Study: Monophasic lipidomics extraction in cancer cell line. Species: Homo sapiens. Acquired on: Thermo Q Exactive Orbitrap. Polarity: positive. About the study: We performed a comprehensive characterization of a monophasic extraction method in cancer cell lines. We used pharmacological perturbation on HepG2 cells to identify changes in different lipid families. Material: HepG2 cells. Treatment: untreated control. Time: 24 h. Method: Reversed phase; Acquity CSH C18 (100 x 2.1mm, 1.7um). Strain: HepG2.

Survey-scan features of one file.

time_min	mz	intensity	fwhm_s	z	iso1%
12.04	993.773	1.1e6	4	1	67
12.04	653.552	2.8e5	6	1	49
12.04	998.728	2.7e5	4	1	72
12.04	1063.852	2.4e5	4	1	72
12.05	721.756	3.3e5	4	1	52
12.06	634.652	8.2e5	5	1	46
12.07	638.646	3.4e6	4	1	47
12.07	725.751	2.7e5	4	1	47
12.07	660.628	2.4e5	4	1	50
12.08	608.636	1.0e6	4	1	44
12.08	695.740	3.4e5	4	1	49
12.10	684.615	2.2e5	7	1	47
12.11	676.662	1.7e6	4	1	50
12.11	658.651	4.7e5	4	1	50
12.11	763.767	3.6e5	4	1	50
12.11	980.280	2.3e5	4	1	96
12.11	777.783	2.2e5	4	1	47
12.14	710.631	2.6e5	10	1	49
12.16	672.627	4.1e6	4	1	48
12.16	751.766	3.5e6	5	1	53
12.16	792.586	4.4e5	4	1	49
12.16	694.683	4.0e5	4	1	44
12.16	781.776	2.7e5	4	1	55
12.16	767.761	2.2e5	4	1	62
12.16	912.545	2.2e5	4	1	45
12.16	688.601	2.2e5	4	1	44
12.20	786.701	7.9e5	4	1	47
12.20	699.597	5.0e5	4	1	49
12.20	800.718	4.6e5	4	1	57
12.20	736.647	2.9e5	13	1	47
12.27	535.431	5.7e5	5	-	-
12.27	536.439	2.5e6	5	1	46
12.34	678.677	5.8e5	4	1	53
12.36	812.656	5.2e5	4	1	58
12.36	765.782	2.6e5	4	1	54
12.37	664.662	2.1e6	4	1	48
12.37	646.651	6.0e5	4	1	51
12.37	762.662	2.5e5	22	1	55
12.37	686.643	2.4e5	4	1	52
12.38	751.766	3.9e5	5	1	60
12.40	739.767	6.4e5	5	1	49
12.40	674.643	6.3e5	5	1	47
12.40	753.782	3.5e5	5	1	51
12.42	622.651	2.8e5	4	1	44
12.46	920.313	2.5e5	4	1	82
12.46	696.688	2.3e5	5	1	48
12.49	664.662	1.4e6	4	1	48
12.49	751.767	4.4e5	4	1	52
12.49	646.651	4.0e5	4	1	47
12.49	838.694	2.5e5	6	1	61
12.50	547.474	8.0e5	4	1	39
12.50	906.851	2.6e5	4	1	65
12.52	935.852	4.0e5	6	-	-
12.52	367.337	1.4e6	5	1	30
12.57	960.861	3.8e5	10	1	75
12.57	941.806	3.6e5	5	1	73
12.58	716.672	7.0e5	4	1	57
12.59	967.822	9.0e5	4	1	64
12.59	696.652	4.0e5	5	1	49
12.59	666.678	5.5e5	4	1	47
12.59	573.489	4.7e5	9	1	40
12.59	788.677	3.5e5	14	1	57
12.60	722.668	3.1e5	5	1	52
12.62	714.657	2.2e5	6	1	54
12.67	948.860	2.2e5	37	-	-
12.68	910.844	2.5e5	4	1	58
12.68	936.860	9.0e5	4	1	67
12.68	950.876	3.0e5	5	1	63
12.68	840.766	2.1e5	4	1	60
12.70	866.782	1.0e6	5	1	61
12.70	962.876	5.6e5	7	1	68
12.70	892.797	7.2e5	7	1	70
12.70	871.737	4.2e5	5	1	56
12.71	666.677	4.2e5	5	1	45
12.71	897.752	3.1e5	7	1	58
12.73	712.646	1.3e6	5	1	48
12.73	782.724	6.0e5	4	1	59
12.73	796.739	2.1e5	5	1	60
12.74	636.666	8.1e5	4	1	43
12.74	723.771	3.2e5	4	1	58
12.74	717.601	2.7e5	5	1	47
12.75	814.693	3.4e5	17	1	61
12.76	738.662	5.9e6	5	1	51
12.76	887.689	2.4e6	5	1	66
12.76	808.740	2.0e6	5	1	54
12.76	743.617	1.1e6	5	1	48
12.76	864.701	8.1e5	6	1	85
12.76	822.755	7.7e5	5	1	55
12.76	903.663	7.2e5	5	1	68
12.76	909.745	4.1e5	5	1	71
12.76	951.803	3.5e5	7	1	71
12.76	780.709	2.3e5	5	1	48
12.77	880.719	5.0e5	6	1	67
12.78	681.582	6.3e5	6	1	49
12.78	861.839	2.7e5	4	1	55
12.78	774.734	2.2e5	5	1	56
12.79	834.755	2.3e6	13	1	59
12.79	769.632	1.6e6	9	1	55
12.79	678.677	6.6e5	5	1	50
12.79	785.607	3.2e5	8	-	-
